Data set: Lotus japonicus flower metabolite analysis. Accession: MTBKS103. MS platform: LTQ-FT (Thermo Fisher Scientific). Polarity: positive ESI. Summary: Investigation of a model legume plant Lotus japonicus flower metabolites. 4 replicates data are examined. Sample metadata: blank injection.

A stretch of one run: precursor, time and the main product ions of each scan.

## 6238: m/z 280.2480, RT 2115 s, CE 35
149.1049:35 167.0300:8 201.1333:5 204.8600:100 205.9993:4 221.1197:4 233.1141:11 234.1087:10 235.0687:20 236.1593:2 238.2100:4 239.9987:5 247.9001:2 249.0876:16 250.8672:2 261.1367:5 262.0262:3 263.0464:11

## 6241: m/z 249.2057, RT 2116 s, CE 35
115.0009:30 117.0743:12 173.0640:100 174.1412:9 175.0817:5 230.9426:5

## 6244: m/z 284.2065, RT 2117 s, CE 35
239.1302:100 240.1391:11

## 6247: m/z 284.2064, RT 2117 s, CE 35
239.0982:100 240.0833:10

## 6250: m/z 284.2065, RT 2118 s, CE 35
239.1137:100 240.2163:11

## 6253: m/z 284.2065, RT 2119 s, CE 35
239.1023:100 240.1427:11

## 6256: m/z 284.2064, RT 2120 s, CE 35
239.1300:100 240.0982:11

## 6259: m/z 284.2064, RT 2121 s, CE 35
239.0873:100 240.1065:11

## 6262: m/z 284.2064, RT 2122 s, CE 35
239.0995:100 240.1155:11

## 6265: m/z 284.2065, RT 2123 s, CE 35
239.1506:100 240.1431:12

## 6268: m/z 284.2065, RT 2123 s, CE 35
239.1388:100 240.1443:10

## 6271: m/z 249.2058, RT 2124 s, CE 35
101.1187:4 114.9857:31 117.1190:10 173.0238:100 174.2213:10 175.1235:5 231.0442:5

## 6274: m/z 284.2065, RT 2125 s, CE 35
239.0812:100 240.1483:12

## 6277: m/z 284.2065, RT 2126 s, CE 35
239.0770:100 240.0760:8

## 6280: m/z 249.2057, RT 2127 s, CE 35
101.0730:5 115.0062:31 116.0960:2 117.0737:11 173.0473:100 174.1637:9 175.0451:7 230.9997:6

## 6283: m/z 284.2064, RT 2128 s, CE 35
239.1149:100 240.1194:10

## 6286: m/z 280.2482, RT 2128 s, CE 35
149.1299:38 150.1238:3 167.0115:11 201.0694:11 202.2433:2 204.8333:100 205.9471:9 221.0400:4 233.0785:16 233.9803:7 235.1174:19 237.0353:2 238.0037:5 239.1525:5 239.9262:2 249.1139:15 252.8644:3 261.1042:5 262.1010:2 262.9749:7 264.9445:6

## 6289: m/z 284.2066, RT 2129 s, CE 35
239.1402:100 240.1415:11

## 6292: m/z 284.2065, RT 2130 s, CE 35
239.1276:100 240.0989:11

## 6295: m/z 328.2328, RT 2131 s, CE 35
283.1971:100 284.2125:16

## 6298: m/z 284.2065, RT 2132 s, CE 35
239.1251:100 240.2192:10

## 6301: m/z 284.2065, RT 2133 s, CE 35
239.1554:100 240.1469:11

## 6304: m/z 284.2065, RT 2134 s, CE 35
239.1045:100 240.1219:11

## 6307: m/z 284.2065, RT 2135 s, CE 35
239.1209:100 240.1165:10

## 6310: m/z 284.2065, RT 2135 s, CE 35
239.1252:100 240.1269:10

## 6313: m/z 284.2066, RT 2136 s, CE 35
239.0923:100 240.0814:9

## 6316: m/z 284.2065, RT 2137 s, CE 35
239.1442:100 240.1921:10

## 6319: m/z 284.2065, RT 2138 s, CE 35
239.1269:100 240.1042:10

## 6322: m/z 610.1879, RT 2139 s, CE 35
221.0338:6 251.0790:3 267.0085:21 268.0466:6 281.0908:10 282.0659:3 284.9266:5 355.0131:100 356.1150:28 370.9712:6 414.9733:3 576.7236:2 591.2051:6 592.2910:2

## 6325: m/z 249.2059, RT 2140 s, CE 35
101.1023:6 115.0836:28 116.1349:3 117.1374:12 173.0367:100 174.1447:10 175.0265:5 230.9550:6

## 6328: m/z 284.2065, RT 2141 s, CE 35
239.1194:100 240.1423:11

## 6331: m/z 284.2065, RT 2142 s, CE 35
239.1245:100 240.1291:10

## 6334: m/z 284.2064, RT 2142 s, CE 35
239.1162:100 240.1587:12

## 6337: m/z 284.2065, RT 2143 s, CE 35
239.0988:100 240.1127:10

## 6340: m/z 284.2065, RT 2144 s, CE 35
239.1227:100 240.1482:10

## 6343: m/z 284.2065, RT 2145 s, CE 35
239.0665:100 240.1065:10

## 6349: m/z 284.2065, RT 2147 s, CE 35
239.1037:100 240.0793:11

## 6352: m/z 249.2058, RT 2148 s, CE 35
101.0636:5 114.9704:31 116.0510:2 117.0562:11 173.0395:100 174.1613:8 175.1739:5 230.9035:5

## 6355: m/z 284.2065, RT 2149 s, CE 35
239.1043:100 240.0958:10

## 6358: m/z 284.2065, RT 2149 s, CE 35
239.1599:100 240.2497:12
